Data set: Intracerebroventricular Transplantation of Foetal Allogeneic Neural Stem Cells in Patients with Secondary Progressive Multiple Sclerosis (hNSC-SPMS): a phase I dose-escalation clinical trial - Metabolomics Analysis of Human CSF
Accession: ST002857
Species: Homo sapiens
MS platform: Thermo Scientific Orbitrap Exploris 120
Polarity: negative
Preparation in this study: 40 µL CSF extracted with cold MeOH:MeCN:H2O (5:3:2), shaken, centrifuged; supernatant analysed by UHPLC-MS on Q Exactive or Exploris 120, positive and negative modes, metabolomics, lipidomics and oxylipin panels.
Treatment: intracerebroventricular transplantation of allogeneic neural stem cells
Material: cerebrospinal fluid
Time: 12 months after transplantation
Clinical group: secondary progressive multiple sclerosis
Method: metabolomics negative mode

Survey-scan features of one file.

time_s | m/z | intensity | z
175 | 748.1472 | 9.6e5 | 1
175 | 587.3392 | 5.3e5 | 1
175 | 574.1088 | 3.9e5 | -
175 | 323.2204 | 2.6e5 | -
175 | 956.1514 | 2.2e5 | -
175 | 958.1504 | 1.8e5 | -
175 | 739.1026 | 1.8e5 | -
175 | 93.0206 | 1.5e5 | -
175 | 716.6123 | 1.2e5 | -
175 | 895.2071 | 9.4e4 | -
176 | 94.9808 | 1.6e5 | -
176 | 797.1265 | 1.2e5 | -
176 | 599.1311 | 1.1e5 | -
176 | 443.2595 | 8.2e4 | -
176 | 115.0037 | 8.2e4 | -
176 | 524.1118 | 4.4e5 | 1
176 | 167.0377 | 4.2e5 | -
176 | 575.1055 | 2.8e5 | 1
176 | 653.4592 | 1.3e5 | -
176 | 648.1101 | 9.3e4 | -
176 | 403.3247 | 9.3e4 | -
176 | 142.0203 | 9.2e4 | -
176 | 510.1190 | 8.7e4 | -
176 | 446.2414 | 8.2e4 | -
176 | 917.0609 | 7.8e4 | -
176 | 375.0247 | 7.4e4 | -
176 | 929.1327 | 4.6e5 | 1
176 | 417.3406 | 4.3e5 | -
176 | 275.0543 | 3.8e5 | -
176 | 501.0862 | 2.9e5 | 1
176 | 423.0740 | 2.1e5 | -
176 | 392.3094 | 2.1e5 | -
176 | 419.1515 | 1.6e5 | -
176 | 663.1045 | 1.5e5 | -
176 | 277.0513 | 1.4e5 | -
176 | 525.2013 | 1.2e5 | -
176 | 665.1022 | 1.0e5 | -
176 | 649.1074 | 1.0e5 | -
176 | 477.0749 | 9.7e4 | -
176 | 818.5914 | 9.5e4 | -
176 | 266.1513 | 8.6e4 | -
176 | 137.8918 | 8.2e4 | -
176 | 143.9915 | 7.2e4 | -
176 | 222.1247 | 6.9e4 | -
176 | 838.1608 | 2.6e5 | 1
176 | 166.9937 | 2.2e5 | -
176 | 127.0013 | 2.2e5 | -
176 | 536.3808 | 2.2e5 | -
176 | 132.9002 | 1.0e5 | -
176 | 723.1071 | 1.0e5 | -
176 | 169.8338 | 9.5e4 | -
176 | 94.9251 | 9.2e4 | -
176 | 255.0878 | 6.7e4 | -
177 | 141.0169 | 1.4e6 | -
177 | 595.1020 | 4.0e5 | 1
177 | 633.0757 | 9.3e4 | -
177 | 194.9059 | 9.1e4 | -
177 | 118.9183 | 8.7e4 | -
177 | 507.0310 | 7.9e4 | -
177 | 504.1216 | 6.7e4 | -
177 | 811.1421 | 7.0e5 | 1
177 | 857.0929 | 5.6e5 | 1
177 | 822.1170 | 3.4e5 | 1
177 | 732.0669 | 3.0e5 | 1
177 | 884.1121 | 1.7e5 | -
177 | 655.1226 | 1.5e5 | -
177 | 631.0783 | 1.2e5 | -
177 | 725.1051 | 9.3e4 | -
177 | 886.1107 | 8.3e4 | -
177 | 887.1108 | 7.8e4 | -
177 | 523.0619 | 7.8e4 | -
177 | 158.9117 | 7.5e4 | -
177 | 685.1154 | 9.2e5 | 1
177 | 511.1082 | 8.9e5 | 1
177 | 821.1165 | 3.9e5 | -
177 | 538.1272 | 1.5e5 | -
177 | 599.0785 | 8.8e4 | -
177 | 393.2960 | 8.7e4 | -
177 | 121.0156 | 7.1e4 | -
178 | 535.1528 | 5.2e5 | 1
178 | 813.1396 | 4.9e5 | 1
178 | 653.1436 | 1.7e5 | 1
178 | 224.8035 | 8.3e4 | -
178 | 157.1234 | 7.4e4 | -
178 | 126.9646 | 6.7e5 | -
178 | 368.2655 | 1.9e5 | -
178 | 225.0077 | 1.0e5 | -
178 | 241.0728 | 9.5e4 | -
178 | 279.1636 | 8.8e4 | -
178 | 669.2984 | 8.7e4 | -
178 | 425.1854 | 8.2e4 | -
178 | 119.9329 | 7.4e4 | -
178 | 653.0891 | 6.8e4 | -
178 | 597.1165 | 6.0e5 | -
178 | 801.1081 | 4.2e5 | -
178 | 953.1225 | 2.4e5 | -
178 | 748.1908 | 1.9e5 | -
178 | 161.0217 | 1.1e5 | -
178 | 870.1652 | 8.3e4 | -
178 | 873.1419 | 8.0e4 | -
